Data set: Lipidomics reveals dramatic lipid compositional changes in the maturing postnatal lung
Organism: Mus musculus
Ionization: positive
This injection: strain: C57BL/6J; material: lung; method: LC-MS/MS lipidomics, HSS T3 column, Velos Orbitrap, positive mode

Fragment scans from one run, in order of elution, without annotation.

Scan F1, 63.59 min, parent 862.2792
          mz    rel. int.
=========================
    184.0084           24
    206.9849           87
    237.0481         1000
    281.0641           36
    311.0829          143
    340.9628           28
    355.0290           93
    371.0555          121
    385.1482           62
    429.1294           41
    445.1198           67
    459.1871           56
    503.1188           22
    533.1404           43
    607.1968           50
    681.2074           30
    802.5966          144
    803.6858          112

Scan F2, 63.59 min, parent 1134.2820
          mz    rel. int.
=========================
    267.0801          207
    267.9928          246
    327.0044          243
    341.0195          650
    343.0358          285
    355.0764         1000
    356.0997          537
    357.0683          567
    358.0504          229
    371.0914          708
    372.1650          294
    373.0405          896
    429.0975          399
    430.1693          449
    431.1960          631
    445.1210          569
    446.0860          447
    447.0832          753

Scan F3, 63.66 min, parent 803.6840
          mz    rel. int.
=========================
    184.0311         1000
    185.0324          304
    186.0423          105
    662.6223          236
    744.5790           23
    785.6487          280

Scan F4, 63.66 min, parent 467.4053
          mz    rel. int.
=========================
     95.0636           34
    109.0359          425
    111.0897           89
    123.0706          155
    137.1211          112
    165.1461           44
    183.0963          862
    184.1224           59
    211.1075         1000
    212.0189           92
    229.2325           23
    257.2999           23
    409.2510           34
    449.3566           49

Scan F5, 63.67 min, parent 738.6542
          mz    rel. int.
=========================
    184.0487          204
    184.9513          192
    371.3351          182
    378.2909          242
    439.4940          350
    538.5364          414
    566.3265          460
    568.5369          289
    597.5560         1000
    605.6260          178
    614.6027          782
    664.6957          218
    678.4813          267
    679.5245          202
    695.5293          209
    703.2944          276
    720.3811          401
    721.4359          251

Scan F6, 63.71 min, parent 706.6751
          mz    rel. int.
=========================
    184.0056         1000
    289.1890           54
    383.3375          118
    405.2395           84
    409.3596          123
    411.3084           88
    433.2934          250
    439.3871          267
    467.4955          132
    489.4763           91
    519.4973           39
    521.5978           90
    575.4696          172
    601.5122           76
    648.6685           57
    671.6025           69
    688.7676           42
    689.5978          307

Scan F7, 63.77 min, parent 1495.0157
          mz    rel. int.
=========================
    600.6182          485
    706.0388          438
    706.7625          291
    734.7135         1000
    735.4624          381
    747.7914          273
    760.7106          333
    761.4772          928
    762.6559          285
    788.6431          483
    789.5967          756
    816.7385          670
    872.5552          241
    877.5687          255
    891.7914          306
    896.7133          441
    897.6466          720
   1477.3390          365

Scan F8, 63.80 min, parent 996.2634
          mz    rel. int.
=========================
    206.9619           33
    236.9988         1000
    266.9703           26
    281.0324           52
    311.0159          135
    341.0066           33
    355.0486          101
    371.0353           75
    385.0325           57
    429.0165          121
    445.0678           67
    459.0551           58
    503.0609           40
    519.0868           28
    533.1783           48
    607.2344           45
    681.1832           30

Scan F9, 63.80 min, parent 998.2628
          mz    rel. int.
=========================
    132.0981           24
    223.0615           46
    237.0777         1000
    238.0786          222
    239.0745          133
    242.3015           21
    283.1348           22
    311.0961           63
    326.7661           24
    490.8146           22
    581.1119           24
    642.5865           22
    658.9937           23
    772.9966           24
    785.6179           23
    882.6507           23
    947.8474           23

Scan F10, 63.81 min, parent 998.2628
          mz    rel. int.
=========================
    207.0689           69
    237.0221         1000
    238.0019          258
    238.9985          226
    266.9984           54
    281.0087           51
    311.0921          172
    313.1605           89
    341.0867           49
    342.0284           66
    355.0603          129
    357.0909           53
    371.1103           81
    373.0568           53
    385.0675           67
    387.1718           48
    429.0961           79
    430.1608           56

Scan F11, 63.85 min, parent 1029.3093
          mz    rel. int.
=========================
    149.0433           24
    163.0593           38
    184.0712           37
    223.0618           82
    224.0615           23
    225.0446           27
    237.0776         1000
    238.0782          408
    239.0741          245
    240.0749           35
    299.0580           25
    311.0956           65
    312.0962           29

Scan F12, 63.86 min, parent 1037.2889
          mz    rel. int.
=========================
    311.1905          396
    383.3278          750
    386.3250          338
    438.3529          327
    649.5769          417
    738.9330          660
    755.6238          727
    785.1241          375
    798.6473          474
    940.0924          697
    972.4146          382
    977.0900          397
    978.0228          472
    980.2915          956
    989.2974          750
    993.9875          288
   1019.8669          372
   1020.8159         1000

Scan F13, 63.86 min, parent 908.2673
          mz    rel. int.
=========================
    206.9984          106
    237.0354         1000
    266.9771           36
    280.9934          106
    311.0081          157
    340.9981           61
    355.0219          175
    371.0875          117
    385.0723           49
    415.0662           27
    429.0279          115
    445.0817           77
    459.1462           48
    503.0333           42
    519.1050           27
    533.1936           44
    889.5042           48
    890.6412           32

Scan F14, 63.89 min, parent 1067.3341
          mz    rel. int.
=========================
    442.3557          789
    461.1890          625
    623.4963          208
    661.4664          584
    706.7139          246
    729.4003          234
    757.7094          290
    811.4550          342
    822.7777          302
    846.0681          286
    857.8844          219
    926.6719          662
    951.8907          224
    994.1267          321
   1005.1331          237
   1006.0516          322
   1007.7250          632
   1049.5076         1000

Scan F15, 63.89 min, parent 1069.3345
          mz    rel. int.
=========================
    434.6837          122
    444.1825          143
    462.4644          212
    475.0800          189
    621.3620          183
    685.4524          159
    744.4274         1000
    759.6860          173
    793.6846          202
    839.9120          151
    856.8077          366
    860.7056          203
    885.8906          186
    965.9243          160
    989.1226          257
   1010.7870          308
   1037.7247          239
   1050.9312          337

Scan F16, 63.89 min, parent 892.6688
          mz    rel. int.
=========================
    183.9649         1000
    281.0815           25
    354.9988           32
    415.1180           22
    429.0432           28
    474.9991           22
    503.1091           43
    526.3212           29
    606.4584           61
    707.5743          101
    709.5155           26
    751.6639           45
    832.5880           78
    833.5911           92
    874.8367           50

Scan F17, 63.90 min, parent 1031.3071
          mz    rel. int.
=========================
    149.0435           33
    163.0598           32
    184.0722           50
    223.0623          120
    224.0620           53
    225.0575           76
    226.0426           25
    237.0778         1000
    238.0782          519
    239.0744          541
    240.0754          180
    241.0717           41
    311.0960           25
    312.1011           22
    313.0931           25

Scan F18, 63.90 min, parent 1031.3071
          mz    rel. int.
=========================
    237.0230           46
    237.9866           29
    238.9985           35
    758.2500           23
    760.1637           24
    980.5083           31
    981.5778          161
    982.2618         1000

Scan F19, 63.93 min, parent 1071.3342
          mz    rel. int.
=========================
    238.2553          186
    266.9340          286
    281.9511          191
    324.9952          191
    328.0915          200
    354.9988          303
    356.0457          209
    371.1486          214
    372.0861          454
    429.0970         1000
    430.1632          469
    445.1069          842
    446.0994          391
    947.6771          247
    980.4041          168
   1011.8403          211
   1013.1538          356
   1022.2032          188

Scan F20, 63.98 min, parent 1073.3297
          mz    rel. int.
=========================
    252.7842          262
    281.1820          278
    343.1129          219
    355.0833          230
    356.1727          582
    357.2377          375
    371.0765          175
    372.1794         1000
    373.2180          232
    428.9698          532
    447.4391          765
    457.4401          224
    464.4172          240
    498.3477          230
    996.4246          237
   1013.7634          262
   1015.9675          256
   1055.8960          432

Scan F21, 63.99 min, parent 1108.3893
          mz    rel. int.
=========================
    498.3437          236
    499.5178          126
    501.4248          155
    508.3528          171
    521.3166          150
    622.7295          133
    722.6934          176
    794.5475          119
    825.6917          139
    839.9722          120
    854.5575          161
    964.8914          281
    967.7103          259
    988.5505          141
   1048.4296          197
   1089.9849          625
   1090.9056         1000
   1091.7773          150

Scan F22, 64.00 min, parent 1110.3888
          mz    rel. int.
=========================
    327.1332          360
    344.6750          394
    500.3486          545
    532.2817          316
    683.5504          298
    684.6410          331
    742.8223          465
    775.6096          292
    837.7072          372
    897.8124          293
    927.9014          488
    992.6156          306
   1022.1653          330
   1066.4414          317
   1067.3756          453
   1075.9153          462
   1092.1718          810
   1092.9819         1000

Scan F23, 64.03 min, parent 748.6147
          mz    rel. int.
=========================
    183.9599         1000
    364.2001          271
    385.2961          125
    430.2882           25
    510.4915           22
    607.5349           72
    730.5509           61

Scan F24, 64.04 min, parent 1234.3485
          mz    rel. int.
=========================
    355.0901          394
    428.8303          518
    498.6983          257
    499.5419          201
    503.3528          189
    630.7468          341
    783.1324          280
    827.2196          605
    827.8734          373
    833.3004          619
    834.3986          257
    919.2180          552
   1040.0603          287
   1077.9874          224
   1171.9860          204
   1184.1692          458
   1185.2964         1000
   1199.4298          618

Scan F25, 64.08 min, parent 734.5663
          mz    rel. int.
=========================
    184.0147         1000
    184.8445           34
    411.3566           66
    412.4409          100
    413.3393           81
    516.5568           22
    517.4167           28
    545.5325           25
    593.6322           27
    717.6483          149

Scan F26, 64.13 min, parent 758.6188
          mz    rel. int.
=========================
    184.0165          229
    280.9982           43
    295.1660           50
    313.2047           74
    364.3182           65
    369.2039           38
    392.2865           51
    411.3112          544
    437.3367           62
    465.3663           60
    502.9828           45
    541.4068          370
    569.4368          356
    571.5079           44
    723.5673           71
    740.9840           64
    741.5951         1000
    742.3398           39

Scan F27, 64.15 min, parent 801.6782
          mz    rel. int.
=========================
    183.9853          531
    184.9820           68
    661.6010         1000
    784.6719          135

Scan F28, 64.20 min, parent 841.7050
          mz    rel. int.
=========================
    184.0127         1000
    656.6455           99
    661.5615           28
    700.6761          200
    781.6021           29
    782.6763           44
    812.5105           31
    823.7518          285

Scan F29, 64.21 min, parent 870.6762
          mz    rel. int.
=========================
    183.9746         1000
    184.9749          259
    185.9593           74
    504.3810           21
    614.4886           21
    685.6814          347
    729.6364           32
    811.6100           20
    852.7434           51

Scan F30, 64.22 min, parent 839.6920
          mz    rel. int.
=========================
    184.0005         1000
    184.9598           30
    647.6287           30
    654.5568          137
    655.5759           25
    656.6973          104
    658.7448           67
    659.6784          299
    661.8043           32
    677.6942          151
    698.6295          154
    762.5159           29
    779.6541           98
    780.6071          969
    792.5697           58
    821.6826          262

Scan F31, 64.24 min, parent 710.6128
          mz    rel. int.
=========================
    263.2346           35
    264.1973           45
    411.3879          252
    412.3705          619
    413.3403          482
    438.3742           28
    467.4474           27
    491.4572          170
    492.4504          677
    493.4236          889
    494.3921           38
    495.4556           44
    519.5026          139
    520.5151          624
    521.4608         1000
    675.6886           26
    693.6227          172

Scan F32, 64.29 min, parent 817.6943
          mz    rel. int.
=========================
    184.0748         1000
    185.1434          115
    186.1077           29
    545.4260           26
    799.8033          208

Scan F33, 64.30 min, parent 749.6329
          mz    rel. int.
=========================
    107.0844           22
    123.8555           22
    184.0722         1000
    185.0755          213
    186.0763           74
    205.9090           22
    335.9146           21
    387.2870          114
    400.3237           21
    626.5833           50
    705.4999           34

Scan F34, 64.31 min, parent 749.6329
          mz    rel. int.
=========================
    183.9966          724
    185.0649          234
    186.0385          229
    252.9839          123
    364.2675         1000
    365.3801          249
    385.3648          118
    387.3600          634
    390.3106          475
    519.4434          150
    597.2471          120
    609.5861          114
    626.5617          207
    627.5654          172
    705.5974          489
    706.7112          168
    732.5280          132
    733.9543          276

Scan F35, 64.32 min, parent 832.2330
          mz    rel. int.
=========================
    149.0439          301
    167.0543          111
    184.0721          134
    221.0828          347
    225.0413          204
    239.0933          234
    281.0493          239
    285.0080          286
    299.0598          531
    341.0161          101
    344.9744          114
    355.0677         1000
    359.0260          293
    373.0782           23
    400.9823           71
    415.0344          206
    418.9922           70
    429.0852           49

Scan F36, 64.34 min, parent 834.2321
          mz    rel. int.
=========================
    149.0438          321
    184.0719          325
    221.0827          321
    225.0412          212
    239.0931          249
    281.0490          223
    285.0078          149
    299.0595          454
    300.0600          151
    301.0568          180
    355.0674         1000
    356.0683          486
    357.0654          653
    359.0260          196
    361.0245          119
    415.0338          165
    416.0344          112
    417.0316          183

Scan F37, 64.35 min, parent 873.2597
          mz    rel. int.
=========================
    183.9416         1000
    185.0094          130
    575.4968          165
    599.5484          646
    601.8116           91
    687.6060          230
    689.6812          165
    715.6345           78
    731.6190          132
    785.5895           88
    812.9911          115
    813.7192          329
    814.6086          301
    836.9976           79
    837.8340          117
    838.8270           96
    854.7800          248
    855.7388          438

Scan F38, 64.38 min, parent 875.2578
          mz    rel. int.
=========================
    184.0478           58
    506.4159           25
    570.4293           23
    597.5343           23
    602.5072           28
    604.7098           25
    712.6948           40
    733.6823          828
    734.6094          625
    751.6390           69
    752.5281           23
    815.7090           84
    816.6526           38
    831.6727         1000
    832.6880          723
    843.6923           49
    856.6572           22
    858.1007           39

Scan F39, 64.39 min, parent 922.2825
          mz    rel. int.
=========================
    206.9611           79
    237.0295         1000
    237.7921           46
    281.0031           89
    311.0773          138
    340.9790           44
    355.1401          141
    371.0763           99
    385.1226           48
    429.1465           88
    445.2030           97
    459.2522           81
    503.0818           41
    533.1943           63
    607.1547           65
    815.1658           56
    903.2644           63
    904.7853           32

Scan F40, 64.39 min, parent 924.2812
          mz    rel. int.
=========================
    149.0438           20
    163.0595           22
    184.0717           40
    223.0621          104
    225.0415           37
    237.0776         1000
    238.0783          248
    239.0742          179
    281.0490           23
    299.0604           26
    311.0973           30

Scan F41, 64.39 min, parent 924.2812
          mz    rel. int.
=========================
    207.0182           90
    237.0222         1000
    238.0181          413
    239.0202          297
    280.9786           68
    311.1087          116
    312.0463           61
    355.0768          130
    356.0722           62
    357.0057           74
    371.2083           93
    385.0921           76
    387.1380           69
    428.9244           64
    459.2360           49
    817.3485           61
    892.2992           51
    905.3265          148

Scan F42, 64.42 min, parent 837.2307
          mz    rel. int.
=========================
    268.9592           30
    281.0016           32
    282.0686           31
    283.0170           52
    284.0000           31
    355.0289           80
    356.0454          128
    357.0153          217
    358.0037          174
    359.0086           94
    360.0797           40
    432.1241           26
    506.0933           33
    654.5939           42
    777.6149           90
    778.6090         1000
    779.5354           25
    820.0748           26

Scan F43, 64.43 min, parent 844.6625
          mz    rel. int.
=========================
    184.0397         1000
    185.0136          239
    186.1131          105
    659.7756           47
    826.8202           25

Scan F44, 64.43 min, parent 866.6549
          mz    rel. int.
=========================
    183.9635         1000
    184.8926           30
    580.4606           23
    681.5594          110
    683.6514           52
    725.6024          131
    806.5825          132
    807.5901          263
    848.3354           32

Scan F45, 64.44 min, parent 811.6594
          mz    rel. int.
=========================
    183.9984         1000
    185.0004           33
    392.2330           56
    393.2259           44
    420.2774           28
    523.5208           34
    524.5637           59
    537.5211           36
    538.5200           44
    566.5461           48
    628.5592           35
    670.7357           87
    751.5507          122
    752.5851          290
    793.6654          207
    794.6472           25

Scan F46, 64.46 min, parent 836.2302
          mz    rel. int.
=========================
    149.0439          508
    221.0827          381
    222.0828          219
    223.0789          227
    225.0414          253
    239.0931          318
    281.0497          250
    285.0077          272
    287.0045          206
    299.0595          409
    300.0614          312
    301.0575          417
    355.0677          596
    356.0685          503
    357.0657         1000
    358.0662          345
    359.0608          224
    361.0236          321

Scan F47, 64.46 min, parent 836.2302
          mz    rel. int.
=========================
    267.0124           85
    268.9209           73
    280.9813          150
    281.9893          123
    283.0137          240
    355.0654          518
    356.0309          414
    357.0199         1000
    358.0321          368
    359.0181          231
    430.1153           68
    431.1091          110
    505.0715          116
    506.0699           92
    507.0575          118
    776.6716          131
    777.6475          102
    819.1514           76

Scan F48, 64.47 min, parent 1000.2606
          mz    rel. int.
=========================
    207.0602           74
    237.0593         1000
    238.0360          455
    239.1199          626
    239.9770          127
    281.1338           76
    283.1518           98
    311.1057          204
    312.1324          115
    313.1130           62
    341.1609           93
    356.3101           93
    357.2275           93
    373.1089          112
    386.1141           77
    417.2576           98
    447.1623           69
    461.1271           86

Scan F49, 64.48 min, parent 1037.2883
          mz    rel. int.
=========================
    305.1393          169
    330.1127          199
    386.2818         1000
    414.2077          700
    433.2911          156
    454.2391          195
    687.5705          161
    781.5592          202
    843.6432          195
    863.7632          231
    881.9948          225
    932.8994          210
    950.0846          235
    978.2894          270
   1001.9187          331
   1007.8210          202
   1018.7969          378
   1019.9293          351

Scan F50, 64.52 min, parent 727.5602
          mz    rel. int.
=========================
    197.0034         1000
    237.0550           77
    395.3811           74
    441.2538           61
    475.4641           67
    517.4839           91
    531.5848          177
    543.5140           83
    577.4568           97
    603.4631          109
    617.4381           65
    631.5583           64
    645.5511          130
    671.5265           66
    695.5759          406
    696.6212          148
    697.4689           58
    709.5568          616

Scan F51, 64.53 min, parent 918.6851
          mz    rel. int.
=========================
    526.4955          265
    575.5793          186
    606.5197          339
    621.5565          327
    632.4465          229
    645.4422          209
    661.4006          170
    733.6320         1000
    734.9062          275
    735.6133          422
    795.6029          204
    823.6583          168
    858.6357          514
    859.5461          631
    883.6895          206
    899.8610          184
    900.6849          824
    901.8386          200

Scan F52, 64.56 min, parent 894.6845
          mz    rel. int.
=========================
    184.0391         1000
    185.0168           46
    262.0733           24
    613.6096           22
    632.6322           24
    637.7886           20
    638.8217           41
    709.6923          248
    711.6854           30
    753.7936           62
    834.6364           30
    835.5961           74
    875.8337           22
    876.8899          119
    877.7281           26

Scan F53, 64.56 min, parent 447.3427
          mz    rel. int.
=========================
     85.1131          151
     99.0825          138
    141.0749          613
    148.9633           34
    289.0987         1000
    307.1503          272
    431.0710           89

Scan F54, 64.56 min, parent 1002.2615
          mz    rel. int.
=========================
     96.9795           33
    123.0914           37
    183.0541           39
    184.0714          110
    223.0617           57
    224.0628           37
    225.0564           62
    237.0776         1000
    238.0782          541
    239.0744          874
    240.0755          249
    241.0700          124
    261.1732           41
    332.6836           39
    630.1000           47
    688.5179           36
    833.2222           69
    986.3279           37

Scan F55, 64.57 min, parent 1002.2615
          mz    rel. int.
=========================
    237.0222          992
    238.0094          840
    238.9828         1000
    239.9836          393
    241.0962          177
    282.0929           89
    311.0773          126
    313.0677          217
    355.2512           97
    357.0175          143
    358.0977           81
    373.1901           95
    374.1317          154
    433.0637           88
    505.1326           86
    969.3206          114
    970.2611           86
    983.9006          133

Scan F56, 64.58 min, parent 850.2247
          mz    rel. int.
=========================
    164.0074          253
    184.0723         1000
    221.0826          132
    223.0623          435
    225.0414          466
    227.0210          154
    269.0132          129
    281.0500          134
    283.0288          319
    285.0080          190
    292.2981          134
    299.0601          243
    359.0269          146
    666.6123          574
    667.6168          171
    687.6241          145
    709.6052          252
    790.6036          241

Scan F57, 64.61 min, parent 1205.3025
          mz    rel. int.
=========================
    281.9958          287
    340.9422          375
    342.2202          348
    372.0496         1000
    430.0914          295
    431.0787          773
    446.1101          710
    447.2216          250
    504.3450          372
    511.2731          384
    572.5444          330
    579.4586          234
    791.8186          235
    800.1511          449
   1108.8740          377
   1171.0123          339
   1172.1587          262
   1189.0939          323

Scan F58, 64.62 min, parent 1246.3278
          mz    rel. int.
=========================
    592.4716           98
    597.5991          118
    626.8818           93
    632.7988           91
    785.6029          176
    815.6042          145
    816.8877          129
    827.1639          110
    834.4060          236
    840.2218          391
    841.0262           92
    860.5552          126
    931.1477          507
    932.2496         1000
    959.7561          156
   1106.9557          293
   1113.9083          139
   1228.6592          103

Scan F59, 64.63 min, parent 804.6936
          mz    rel. int.
=========================
    183.9560         1000
    184.9113          133
    186.0013           40
    661.6642           27
    662.6222           46
    663.5885          410
    680.6365          159
    745.5211           70
    785.6824           26
    786.6919          118

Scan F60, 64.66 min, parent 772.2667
          mz    rel. int.
=========================
    124.9992           21
    149.0439          590
    167.0542          235
    184.0721          585
    207.0310           20
    209.0103           31
    221.0827         1000
    225.0412          930
    227.0205           64
    239.0932          679
    281.0492          247
    285.0072           36
    295.1013          256
    299.0598          529
    313.1111           60
    355.0679          102
    359.0271           27
    369.1196           97

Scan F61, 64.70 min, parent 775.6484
          mz    rel. int.
=========================
    184.0150          938
    206.9162          145
    221.0346          676
    221.9843          334
    222.9919          248
    281.0214          135
    282.1219          115
    295.0349          378
    296.0523          313
    297.0262          280
    369.0378          281
    370.0804          287
    371.1906          447
    372.0281          275
    634.6373         1000
    652.6117          323
    757.7471          405
    758.3640          580

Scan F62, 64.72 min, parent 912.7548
          mz    rel. int.
=========================
    556.3239          145
    565.4460          375
    566.4586          218
    567.4515          245
    589.4540          154
    591.5003          220
    597.4974          134
    599.5621          147
    613.4558          130
    615.4440          411
    625.4946         1000
    638.4578          155
    639.4721          943
    794.5751          211
    854.6417          249
    877.6958          231
    895.0548          175
    895.7400          901

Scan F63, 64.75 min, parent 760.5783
          mz    rel. int.
=========================
    184.0179         1000
    184.7906           32
    463.3909           25
    517.4791           39
    519.4795          113
    543.4785           20
    545.5037           49
    619.6321           52
    742.7310           30
    743.6654          181

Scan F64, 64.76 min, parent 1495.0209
          mz    rel. int.
=========================
    596.3161          161
    706.7306          201
    734.5993          280
    735.7316          331
    762.6137          601
    763.5033          192
    790.4580          261
    791.3081          224
    802.8732          129
    818.9209          203
    873.4918          260
    877.4354          477
    879.3496          124
    895.6426          310
    897.5945         1000
    923.5267          132
    997.7635          119
   1437.3254          211

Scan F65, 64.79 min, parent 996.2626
          mz    rel. int.
=========================
    207.0627           81
    236.9954         1000
    248.9086           50
    266.9667           60
    281.0638           64
    311.0552          278
    340.9771          172
    355.0389          128
    371.1060          179
    385.0571           87
    429.1203           48
    445.1389          146
    459.1430           52
    503.1127           79
    519.3253           91
    533.1849           52
    607.1898          140
    667.4520           64

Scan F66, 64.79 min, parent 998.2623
          mz    rel. int.
=========================
     94.0982           34
    160.0370           30
    163.0601           32
    185.0518           34
    223.0609           47
    225.0485           34
    237.0777         1000
    238.0784          245
    239.0739          165
    300.1610           29
    335.7939           28
    492.2987           37
    655.7054           33

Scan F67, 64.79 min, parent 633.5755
          mz    rel. int.
=========================
    264.2295          843
    265.2108          352
    267.2716           61
    275.2895           33
    282.1982           95
    283.2484           30
    293.2720          142
    321.2930          112
    349.3442           84
    368.3696           57
    369.3418           48
    377.4005           41
    559.5971           60
    602.6264          110
    603.6356          152
    614.6399          716
    615.6453         1000
    616.3600           38

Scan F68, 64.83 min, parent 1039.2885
          mz    rel. int.
=========================
    386.2761          750
    412.2256          786
    413.3102         1000
    414.3287          199
    415.3061          271
    436.3815          487
    439.4511          269
    456.4517          350
    649.7546          242
    699.6190          281
    708.7251          232
    759.4695          281
    773.7632          295
    975.6733          322
    979.9086          255
   1005.2323          391
   1007.8875          384
   1011.9128          231

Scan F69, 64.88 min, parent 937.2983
          mz    rel. int.
=========================
    206.9866           97
    237.0115         1000
    238.0090          350
    311.0567          168
    312.0511           79
    341.0098           51
    355.1017           53
    371.1406           90
    372.0520           53
    445.0775           68
    446.0826           50
    591.5272          118
    637.4496           64
    638.5344           50
    639.4268           55
    682.2358           47
    919.6365          149
    920.6986           47

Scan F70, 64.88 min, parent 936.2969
          mz    rel. int.
=========================
    207.0657           74
    236.9714         1000
    311.0330          170
    341.0245           50
    355.1469          102
    371.1546          125
    385.2037           87
    429.1396           72
    445.1587           86
    459.1803           62
    533.2003           44
    589.5090           35
    591.4836           85
    607.1112           60
    637.5867           59
    681.2034           48
    918.9113           35
    919.8912           32

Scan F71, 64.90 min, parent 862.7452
          mz    rel. int.
=========================
    184.0264           43
    474.3661           97
    516.4330           23
    549.4805          205
    563.4821          225
    565.5093          489
    575.5250          896
    576.4120           21
    589.4806         1000
    590.4109           21
    591.4960           80
    603.6065           33
    617.5099          183
    677.5930           25
    721.5511           25
    803.6300          107
    844.6997           59
    845.6705          100

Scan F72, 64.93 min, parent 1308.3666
          mz    rel. int.
=========================
    268.0371           50
    281.0338          257
    341.0360          363
    355.2505          111
    429.1579          175
    446.1439           83
    504.0882           84
    656.8091           25
    742.3080          104
    890.0463          127
    925.9359           39
   1250.9110           52
   1259.5684          240
   1260.2997         1000
   1274.3516           56

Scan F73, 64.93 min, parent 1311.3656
          mz    rel. int.
=========================
    281.3233          133
    355.0671           65
    416.1338           89
    430.2216          185
    431.0332          131
    505.4786           94
    520.3221          166
    684.4432           59
    919.8151          122
    957.9991           51
   1029.6479          133
   1222.9701           54
   1246.2949           53
   1261.6600          420
   1262.3550         1000
   1263.1155           57
   1276.2556          341
   1292.7566          188

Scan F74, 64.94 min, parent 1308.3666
          mz    rel. int.
=========================
    266.9901           57
    281.0759           78
    355.1282          364
    429.1338          196
    503.0684          123
    679.5521           23
    815.4113           52
   1243.3136           82
   1254.9523           45
   1255.6133           70
   1257.9873          252
   1259.2554         1000
   1273.2719          389
   1290.2277           82
